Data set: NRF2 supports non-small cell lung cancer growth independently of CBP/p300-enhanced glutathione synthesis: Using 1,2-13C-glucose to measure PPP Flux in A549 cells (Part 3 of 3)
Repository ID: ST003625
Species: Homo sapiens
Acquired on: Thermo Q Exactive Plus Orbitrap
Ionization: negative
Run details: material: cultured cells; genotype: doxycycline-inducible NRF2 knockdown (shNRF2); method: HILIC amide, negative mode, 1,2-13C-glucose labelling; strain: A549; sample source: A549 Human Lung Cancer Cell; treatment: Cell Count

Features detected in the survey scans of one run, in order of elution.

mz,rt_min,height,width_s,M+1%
646.168,5.07,4.6e5,2,-
61.017,5.07,4.1e6,2,-
608.212,5.07,3.5e6,2,20
116.071,5.07,1.5e6,16,-
72.992,5.07,7.2e5,2,-
171.910,5.07,6.9e5,3,-
594.197,5.07,6.7e5,2,18
166.043,5.07,5.4e5,3,-
165.040,5.07,5.1e5,3,-
189.003,5.07,4.6e5,4,-
791.279,5.07,4.3e5,2,-
60.520,5.07,3.9e5,4,-
507.148,5.07,3.7e5,2,-
110.023,5.08,1.5e6,1,-
243.077,5.08,5.0e5,4,-
122.984,5.08,4.2e6,2,-
289.115,5.08,1.0e6,2,21
527.591,5.08,4.6e5,3,87
196.975,5.09,2.5e6,2,-
159.527,5.09,1.0e6,2,-
112.030,5.09,8.0e5,1,-
525.660,5.09,7.7e5,2,41
617.193,5.09,5.8e5,2,-
346.030,5.09,4.6e5,4,-
251.060,5.09,1.8e6,2,22
436.058,5.09,1.3e6,3,-
170.046,5.09,9.3e5,5,-
437.062,5.09,8.3e5,3,64
262.025,5.09,8.1e5,4,-
686.195,5.09,7.9e5,2,44
434.127,5.09,7.8e5,2,53
216.051,5.09,2.7e6,3,21
128.034,5.09,2.2e6,1,10
284.041,5.09,2.1e6,2,20
196.061,5.09,1.7e6,3,19
172.061,5.09,1.3e6,2,17
429.032,5.09,9.7e5,6,-
243.061,5.09,8.7e5,2,-
244.064,5.09,4.6e5,2,-
306.065,5.10,4.6e6,2,21
344.525,5.10,1.5e6,4,62
344.024,5.10,7.8e5,4,-
80.016,5.10,7.0e5,3,-
146.045,5.10,5.9e5,5,-
75.513,5.10,3.7e5,2,-
507.995,5.10,2.3e6,7,-
342.044,5.10,2.2e6,3,19
510.002,5.10,1.2e6,7,20
426.022,5.10,1.1e6,6,-
436.560,5.10,9.4e5,3,-
428.029,5.10,9.2e5,6,-
435.557,5.10,8.2e5,3,-
345.529,5.10,7.7e5,3,-
525.110,5.10,7.0e5,2,-
430.035,5.10,5.3e5,5,-
290.556,5.10,5.0e5,2,-
91.030,5.11,1.2e6,4,-
690.058,5.11,3.8e5,4,61
427.026,5.11,1.9e6,6,-
259.022,5.11,1.1e6,2,-
505.988,5.12,2.8e6,7,-
155.001,5.12,2.7e6,1,-
506.992,5.12,4.0e6,8,-
403.998,5.13,1.2e6,2,-
177.031,5.13,9.7e5,2,-
381.546,5.13,6.3e5,2,-
383.051,5.13,4.5e5,2,74
473.581,5.13,3.4e5,2,-
508.998,5.13,2.1e6,8,-
584.044,5.13,1.6e6,2,59
382.048,5.13,8.1e5,2,59
290.013,5.13,7.5e5,2,-
406.005,5.13,5.9e5,2,-
405.002,5.13,5.7e5,2,-
580.031,5.13,4.0e5,2,-
407.009,5.13,3.6e5,2,-
110.024,5.13,4.3e6,2,-
582.037,5.13,2.8e6,2,54
581.034,5.13,2.4e6,2,-
115.030,5.13,1.2e6,2,14
402.995,5.13,1.1e6,2,-
290.515,5.13,1.0e6,2,52
301.506,5.13,5.4e5,2,35
291.518,5.13,4.7e5,2,29
292.020,5.13,3.7e5,2,37
88.039,5.14,5.3e6,1,-
133.008,5.14,4.8e5,5,-
114.935,5.14,8.5e5,1,-
89.023,5.15,2.9e6,2,-
387.118,5.15,4.7e5,2,-
133.063,5.15,5.2e5,3,-
155.001,5.16,3.6e6,3,-
87.007,5.16,6.7e5,5,-
239.016,5.16,3.7e5,4,-
221.060,5.17,1.9e6,3,10
123.901,5.17,8.1e5,5,-
89.023,5.17,2.6e6,1,-
422.088,5.17,1.4e6,2,22
155.915,5.17,5.0e5,5,-
114.055,5.18,2.0e6,10,-
142.019,5.18,1.1e6,8,-
171.910,5.18,8.7e5,4,-
243.895,5.18,7.8e5,5,-
117.009,5.18,6.8e5,3,-
287.922,5.18,5.7e5,3,-
99.925,5.18,3.5e5,5,-
127.000,5.18,3.1e6,6,-
60.992,5.18,2.3e6,6,-
136.023,5.18,1.3e6,4,-
305.045,5.18,8.3e5,16,-
132.965,5.18,4.7e5,2,-
89.023,5.18,2.9e6,6,-
91.030,5.18,1.2e6,2,-
178.972,5.18,6.9e5,6,-
223.020,5.18,4.5e5,5,-
113.014,5.20,5.4e5,9,-
194.946,5.20,5.3e5,4,-
96.959,5.20,4.0e5,4,-
158.938,5.21,6.7e5,16,-
154.974,5.21,4.5e5,7,-
483.965,5.21,3.8e6,6,46
425.081,5.21,2.0e6,4,-
134.046,5.21,2.0e6,11,-
91.030,5.21,1.3e6,2,8
486.975,5.22,1.2e6,6,30
61.017,5.22,4.2e6,1,-
485.971,5.22,1.9e6,6,-
403.998,5.22,1.9e6,5,-
482.962,5.22,1.8e6,6,-
407.009,5.22,6.2e5,4,-
133.008,5.22,4.3e5,9,-
67.906,5.23,1.7e6,1,-
402.995,5.23,1.1e6,5,-
406.005,5.23,1.1e6,5,-
405.002,5.23,9.7e5,5,-
67.905,5.23,4.5e5,1,-
426.085,5.23,3.6e5,4,-
186.992,5.23,1.3e6,6,-
136.023,5.23,1.2e6,3,-
173.957,5.23,1.1e6,3,-
232.979,5.23,9.2e5,2,-
174.946,5.24,4.3e6,3,-
255.233,5.24,1.4e6,240,-
221.030,5.24,1.1e6,2,-
633.127,5.24,1.0e6,3,33
338.049,5.24,7.7e5,2,16
156.981,5.24,6.2e5,7,-
195.050,5.24,6.0e5,3,-
308.072,5.24,5.0e5,2,-
257.015,5.24,4.3e5,2,-
147.011,5.24,3.9e5,3,-
316.060,5.24,2.0e6,3,46
184.985,5.24,1.9e6,10,8
272.089,5.24,1.5e6,2,20
110.024,5.24,1.3e6,2,-
396.602,5.24,1.1e6,2,35
307.069,5.24,8.5e5,2,45
117.009,5.24,6.8e5,4,-
68.018,5.24,6.5e5,2,-
197.993,5.24,6.1e5,2,-
234.913,5.24,6.0e5,2,-
68.129,5.24,5.6e5,1,-
132.029,5.24,5.3e5,2,-
252.924,5.24,5.3e5,2,-
119.034,5.24,4.8e5,28,-
165.040,5.24,4.1e5,3,-
154.946,5.25,1.9e6,3,-
333.029,5.25,1.6e6,2,35
283.264,5.25,1.0e6,87,-
174.954,5.25,7.0e5,3,-
334.026,5.25,6.1e5,2,28
179.037,5.25,6.1e5,207,-
667.066,5.25,4.5e5,2,41
178.983,5.25,4.3e5,3,-
232.924,5.25,5.6e5,3,-
90.046,5.26,3.8e5,1,-
451.112,5.27,4.5e5,3,25
449.105,5.27,1.5e6,3,25
340.996,5.27,1.1e6,6,8
133.008,5.27,3.7e5,5,-
91.030,5.28,1.1e6,3,-
136.023,5.28,1.2e6,1,-
113.014,5.28,8.0e5,2,-
61.017,5.29,5.2e6,7,-
117.009,5.29,6.2e5,2,-
241.060,5.29,4.9e5,12,-
196.894,5.29,1.1e6,4,-
288.950,5.29,3.6e5,5,-
112.050,5.30,2.8e6,3,-
178.972,5.30,5.9e5,6,-
194.946,5.31,6.9e5,5,-
176.935,5.31,5.8e5,5,-
133.008,5.31,4.1e5,8,-
175.015,5.31,3.7e5,7,-
113.014,5.31,8.3e5,2,-
82.953,5.32,1.3e6,6,-
100.932,5.32,3.5e5,4,-
91.030,5.32,1.3e6,2,-
60.992,5.33,1.9e6,5,-
171.910,5.33,1.0e6,5,-
186.964,5.33,3.9e5,5,-
111.008,5.33,3.5e6,5,-
159.113,5.33,1.0e6,3,8
231.978,5.33,4.5e5,23,-
252.999,5.33,4.4e5,3,-
481.977,5.34,1.2e6,4,-
112.011,5.34,1.1e6,6,-
173.008,5.34,8.7e5,7,-
243.895,5.34,6.1e5,4,-
287.922,5.34,4.1e5,4,-
155.915,5.34,3.7e5,5,-
155.001,5.34,4.2e6,7,-
112.050,5.34,2.8e6,2,-
90.046,5.34,4.7e5,17,-
89.023,5.34,3.0e6,2,-
116.071,5.34,1.4e6,25,-
484.987,5.34,4.5e5,5,-
61.017,5.35,5.3e6,2,-
482.981,5.35,8.6e5,5,47
119.016,5.35,1.3e6,21,-
132.964,5.35,8.9e5,2,11
133.009,5.35,5.7e5,1,-
137.027,5.35,5.3e5,18,-
116.006,5.36,9.5e5,3,-
166.043,5.36,6.4e5,4,-
72.992,5.36,3.6e5,8,-
306.077,5.37,1.0e6,16,24
195.050,5.37,9.1e5,5,14
154.946,5.37,5.1e5,2,-
78.958,5.37,3.1e6,4,-
61.987,5.37,2.9e6,1,-
134.046,5.37,2.1e6,9,-
255.107,5.37,1.9e6,4,8
91.030,5.37,1.4e6,3,-
156.077,5.37,1.0e6,4,6
174.101,5.37,1.0e6,3,9
271.081,5.37,8.9e5,4,-
133.018,5.37,8.8e5,11,-
347.216,5.37,8.4e5,3,14
369.198,5.37,7.1e5,3,10
147.029,5.37,6.1e5,56,-
89.023,5.38,3.4e6,6,-
132.029,5.38,9.4e5,4,-
133.017,5.38,9.2e5,9,-
71.013,5.38,1.0e6,15,-
154.061,5.38,1.0e6,3,-
165.040,5.38,6.6e5,4,-
133.061,5.38,6.1e5,2,13
74.023,5.38,4.7e5,140,-
61.017,5.38,5.2e6,1,-
197.057,5.38,1.2e6,5,8
132.964,5.39,8.5e5,2,-
112.050,5.39,2.9e6,2,-
133.008,5.39,8.3e5,5,-
293.063,5.39,4.1e5,5,-
155.001,5.40,4.2e6,2,-
114.055,5.40,1.9e6,17,-
91.030,5.40,1.2e6,2,-
61.987,5.41,2.9e6,4,-
61.017,5.41,5.1e6,2,-
133.008,5.41,7.4e5,5,-
112.050,5.42,2.7e6,5,-
133.063,5.42,6.7e5,3,12
91.030,5.43,1.3e6,2,-
121.028,5.43,6.3e5,13,-
155.001,5.43,4.5e6,3,-
132.964,5.44,7.0e5,4,-
134.046,5.45,2.4e6,3,13
119.016,5.45,1.3e6,8,-
113.014,5.45,1.0e6,2,-
89.023,5.46,3.1e6,2,-
168.989,5.46,3.0e6,5,-
61.987,5.46,2.8e6,3,-
91.030,5.46,1.3e6,2,-
322.069,5.46,4.0e5,13,-
158.911,5.46,3.9e5,97,-
88.039,5.46,5.2e6,3,-
112.011,5.46,1.3e6,7,-
302.052,5.46,8.7e5,14,-
133.008,5.46,6.6e5,8,-
78.958,5.47,2.6e6,2,-
113.014,5.47,1.1e6,7,-
89.023,5.48,3.0e6,2,-
91.030,5.48,1.1e6,1,-
171.910,5.48,7.5e5,7,-
133.063,5.48,5.9e5,6,-
111.008,5.49,3.9e6,7,-
194.029,5.49,3.4e6,25,-
112.050,5.49,2.7e6,2,-
78.958,5.49,2.4e6,2,-
320.062,5.49,1.8e6,14,-
173.008,5.49,9.0e5,24,16
88.039,5.50,5.2e6,2,-
89.023,5.51,2.8e6,1,-
136.023,5.51,1.6e6,8,-
91.030,5.51,1.2e6,4,-
133.019,5.51,4.9e5,2,-
119.034,5.51,4.3e5,1,-
155.001,5.52,4.6e6,3,-
61.987,5.52,2.9e6,3,-
78.958,5.52,2.4e6,2,-
305.045,5.52,4.7e5,21,-
112.011,5.52,9.1e5,2,-
87.007,5.52,5.5e5,10,-
168.989,5.53,3.2e6,10,-
112.050,5.53,2.6e6,3,-
135.029,5.53,7.4e5,5,-
61.987,5.53,3.0e6,1,-
132.963,5.53,5.7e5,4,-
112.984,5.53,5.4e5,64,-
82.953,5.54,1.8e6,11,-
89.023,5.54,3.0e6,3,-
133.008,5.54,5.3e5,13,-
61.017,5.55,5.3e6,1,4
78.958,5.55,2.3e6,2,-
117.009,5.55,8.0e5,2,-
134.894,5.55,4.3e5,17,-
82.953,5.56,2.0e6,1,-
114.055,5.56,1.8e6,12,-
89.023,5.56,2.8e6,2,-
87.007,5.56,5.4e5,5,-
116.927,5.57,3.9e6,14,-
60.992,5.57,1.0e6,12,-
132.963,5.57,4.5e5,1,-
160.911,5.57,3.9e5,22,-
196.036,5.57,5.3e5,40,-
191.028,5.58,3.7e5,6,-
111.008,5.58,4.0e6,5,-
91.030,5.58,1.2e6,2,-
115.003,5.59,4.8e6,1,-
113.014,5.59,1.2e6,2,-
132.964,5.59,5.4e5,3,13
119.034,5.59,4.2e5,4,-
175.015,5.59,4.2e5,17,-
129.018,5.59,4.2e5,27,-
191.011,5.59,3.6e5,11,-
155.001,5.59,4.7e6,4,-
112.050,5.59,2.4e6,2,-
90.046,5.59,3.4e5,5,-
88.039,5.60,4.7e6,2,-
116.927,5.60,4.6e6,2,-
195.033,5.61,3.1e6,30,-
117.009,5.62,7.7e5,5,-
112.050,5.62,2.6e6,3,-
91.030,5.62,1.2e6,2,-
113.014,5.62,1.1e6,7,-
191.010,5.62,3.8e5,15,-
82.953,5.64,2.5e6,6,-
119.016,5.64,1.2e6,6,-
89.023,5.64,2.8e6,2,-
136.023,5.65,1.4e6,3,-
112.011,5.65,1.1e6,4,-
87.007,5.65,5.6e5,5,-
133.063,5.65,5.4e5,7,12
115.003,5.65,5.0e6,11,-
82.953,5.65,2.6e6,1,-
133.009,5.65,5.0e5,7,-
78.958,5.66,2.0e6,2,-
91.030,5.66,1.1e6,1,-
61.017,5.67,5.0e6,3,-
119.034,5.67,3.8e5,2,-
112.011,5.68,9.8e5,2,-
78.958,5.68,1.9e6,7,-
119.016,5.68,1.2e6,5,-
89.023,5.68,2.9e6,3,-
82.953,5.68,2.7e6,3,-
117.009,5.68,7.9e5,5,-
135.029,5.68,7.1e5,6,-
132.963,5.68,5.3e5,7,-
91.030,5.70,1.1e6,2,-
133.008,5.70,4.5e5,3,-
111.008,5.70,3.0e6,2,-
61.987,5.71,3.8e6,10,-
155.001,5.71,4.5e6,1,-
82.953,5.71,2.8e6,2,-
112.011,5.71,1.1e6,1,-
119.034,5.71,4.3e5,3,-
133.008,5.72,5.6e5,6,-
111.008,5.74,2.6e6,1,-
112.050,5.74,2.2e6,2,-
88.039,5.75,4.6e6,2,-
89.023,5.75,2.7e6,5,-
113.014,5.75,7.9e5,2,-
87.007,5.75,4.8e5,3,-
119.034,5.75,4.6e5,2,-
155.001,5.77,5.0e6,3,-
82.953,5.77,3.0e6,3,-
117.009,5.77,7.4e5,3,-
71.013,5.77,6.6e5,41,-
130.086,5.77,2.2e6,10,-
134.046,5.77,2.0e6,6,-
136.023,5.77,1.4e6,7,-
119.016,5.77,1.3e6,4,-
61.987,5.78,4.2e6,5,-
87.007,5.78,4.6e5,24,-
142.019,5.78,9.4e5,2,-
133.008,5.78,4.9e5,8,-
113.014,5.79,8.2e5,5,-
133.062,5.79,5.1e5,10,-
155.001,5.80,4.7e6,2,-
